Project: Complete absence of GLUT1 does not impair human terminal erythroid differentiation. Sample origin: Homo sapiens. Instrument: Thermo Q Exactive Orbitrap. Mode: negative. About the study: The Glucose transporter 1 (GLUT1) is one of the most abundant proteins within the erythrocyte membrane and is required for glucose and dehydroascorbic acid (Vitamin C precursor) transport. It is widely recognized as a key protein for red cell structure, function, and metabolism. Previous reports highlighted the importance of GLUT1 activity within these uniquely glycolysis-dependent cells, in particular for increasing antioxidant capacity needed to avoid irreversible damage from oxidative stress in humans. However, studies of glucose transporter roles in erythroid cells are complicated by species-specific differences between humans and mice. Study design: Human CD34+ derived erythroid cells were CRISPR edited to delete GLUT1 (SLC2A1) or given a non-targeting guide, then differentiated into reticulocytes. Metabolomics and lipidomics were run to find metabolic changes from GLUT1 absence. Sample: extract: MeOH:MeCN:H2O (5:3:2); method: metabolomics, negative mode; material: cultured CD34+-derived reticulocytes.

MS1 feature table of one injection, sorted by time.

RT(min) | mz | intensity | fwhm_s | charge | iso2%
0.84 | 332.9010 | 1.4e4 | 11 | - | -
0.84 | 424.8496 | 5.7e3 | 9 | - | -
0.84 | 456.8554 | 4.5e3 | 11 | - | -
0.84 | 166.0499 | 3.6e3 | 5 | - | -
0.84 | 78.9173 | 3.4e3 | 16 | - | -
0.84 | 216.0356 | 3.4e3 | 9 | - | -
0.84 | 142.9481 | 3.3e3 | 8 | - | -
0.84 | 184.9848 | 3.2e3 | 10 | - | -
0.84 | 438.8649 | 3.2e3 | 11 | - | -
0.84 | 336.8573 | 2.9e3 | 8 | - | -
0.84 | 222.9363 | 2.8e3 | 12 | - | -
0.84 | 313.0212 | 2.6e3 | 5 | - | -
0.85 | 250.8975 | 2.8e4 | 13 | - | -
0.85 | 259.0732 | 2.2e4 | 15 | - | -
0.85 | 100.9631 | 2.1e4 | 26 | - | -
0.85 | 248.9393 | 1.8e4 | 21 | - | -
0.85 | 290.8903 | 1.7e4 | 12 | - | -
0.85 | 258.9422 | 1.4e4 | 11 | - | -
0.85 | 144.9532 | 1.1e4 | 16 | - | -
0.85 | 367.1051 | 7.9e3 | 6 | - | -
0.85 | 340.8881 | 7.2e3 | 9 | - | -
0.85 | 172.9848 | 5.9e3 | 14 | - | -
0.85 | 320.8824 | 5.0e3 | 10 | - | -
0.85 | 310.8534 | 4.4e3 | 12 | - | -
0.85 | 256.9266 | 4.3e3 | 12 | - | -
0.85 | 154.9271 | 4.2e3 | 15 | - | -
0.85 | 348.8488 | 4.1e3 | 5 | - | -
0.85 | 248.9133 | 4.1e3 | 10 | - | -
0.85 | 171.0265 | 4.1e3 | 19 | - | -
0.85 | 212.8735 | 4.0e3 | 13 | - | -
0.85 | 408.8752 | 3.8e3 | 6 | - | -
0.85 | 346.9163 | 3.5e3 | 12 | - | -
0.85 | 167.0427 | 2.6e3 | 12 | - | -
0.85 | 155.0702 | 2.6e3 | 2 | - | -
0.85 | 506.8526 | 2.5e3 | 5 | - | -
0.85 | 357.0504 | 2.1e3 | 10 | - | -
0.85 | 596.1010 | 2.1e3 | 9 | - | -
0.85 | 414.8209 | 2.1e3 | 3 | - | -
0.86 | 108.9005 | 6.8e3 | 17 | - | -
0.86 | 304.9059 | 5.7e3 | 17 | - | -
0.86 | 372.8360 | 5.4e3 | 12 | - | -
0.86 | 90.9342 | 5.4e3 | 11 | - | -
0.86 | 311.0241 | 4.7e3 | 14 | - | -
0.86 | 390.8258 | 3.0e3 | 5 | - | -
0.86 | 242.8660 | 2.6e3 | 9 | - | -
0.86 | 464.8417 | 2.4e3 | 5 | - | -
0.86 | 422.8912 | 2.4e3 | 7 | - | -
0.87 | 146.9818 | 4.5e3 | 15 | - | -
0.87 | 145.9485 | 3.7e3 | 12 | - | -
0.87 | 322.8720 | 3.2e3 | 10 | - | -
0.87 | 354.9039 | 2.9e3 | 21 | - | -
0.87 | 254.8844 | 2.6e3 | 6 | - | -
0.87 | 278.9034 | 2.5e3 | 20 | - | -
0.87 | 364.8228 | 2.5e3 | 7 | - | -
0.87 | 290.8595 | 2.2e3 | 4 | - | -
0.87 | 430.7943 | 1.9e3 | 2 | - | -
0.88 | 275.0474 | 1.3e4 | 14 | - | -
0.88 | 266.8719 | 5.7e3 | 11 | - | -
0.88 | 202.9122 | 2.9e3 | 12 | - | -
0.88 | 204.9902 | 2.7e3 | 4 | - | -
0.88 | 294.8195 | 2.4e3 | 23 | - | -
0.89 | 180.9300 | 4.1e3 | 14 | - | -
0.89 | 396.8545 | 3.2e3 | 9 | - | -
0.89 | 412.8284 | 2.9e3 | 9 | - | -
0.89 | 110.8975 | 4.7e3 | 14 | - | -
0.90 | 94.9791 | 3.3e4 | 7 | - | -
0.90 | 348.8749 | 5.5e3 | 13 | - | -
0.91 | 222.9024 | 1.3e4 | 19 | - | -
0.91 | 344.8411 | 3.6e3 | 15 | - | -
0.91 | 384.8103 | 2.2e3 | 3 | - | -
0.91 | 264.8692 | 2.1e3 | 5 | - | -
0.91 | 125.0230 | 2.0e3 | 7 | - | -
0.91 | 224.9002 | 1.9e3 | 18 | - | -
0.91 | 161.0346 | 1.7e3 | 5 | - | -
0.92 | 280.8614 | 5.1e3 | 10 | - | -
0.92 | 123.9792 | 4.5e3 | 21 | - | -
0.92 | 198.8965 | 3.4e3 | 11 | - | -
0.92 | 280.8432 | 3.0e3 | 10 | - | -
0.92 | 338.9885 | 3.0e3 | 15 | - | -
0.92 | 527.9703 | 2.9e3 | 5 | - | -
0.92 | 346.8332 | 2.8e3 | 17 | - | -
0.92 | 410.8702 | 2.6e3 | 10 | - | -
0.92 | 125.0343 | 2.4e3 | 7 | - | -
0.92 | 162.9558 | 2.3e3 | 5 | - | -
0.92 | 148.9789 | 2.1e3 | 5 | - | -
0.92 | 110.0232 | 2.0e3 | 3 | - | -
0.92 | 232.9442 | 1.9e3 | 5 | - | -
0.92 | 124.0390 | 1.9e3 | 4 | - | -
0.92 | 316.9843 | 1.8e3 | 4 | - | -
0.92 | 94.0283 | 1.8e3 | 4 | - | -
0.93 | 206.9283 | 2.6e4 | 22 | - | -
0.93 | 190.9541 | 2.5e4 | 18 | - | -
0.93 | 115.9193 | 1.5e4 | 14 | - | -
0.93 | 272.9008 | 1.0e4 | 23 | - | -
0.93 | 264.9134 | 8.3e3 | 17 | - | -
0.93 | 196.8993 | 7.9e3 | 16 | - | -
0.93 | 356.8620 | 7.6e3 | 13 | - | -
0.93 | 180.9253 | 7.5e3 | 17 | - | -
0.93 | 288.9320 | 6.8e3 | 16 | - | -
0.93 | 166.9354 | 6.6e3 | 25 | - | -
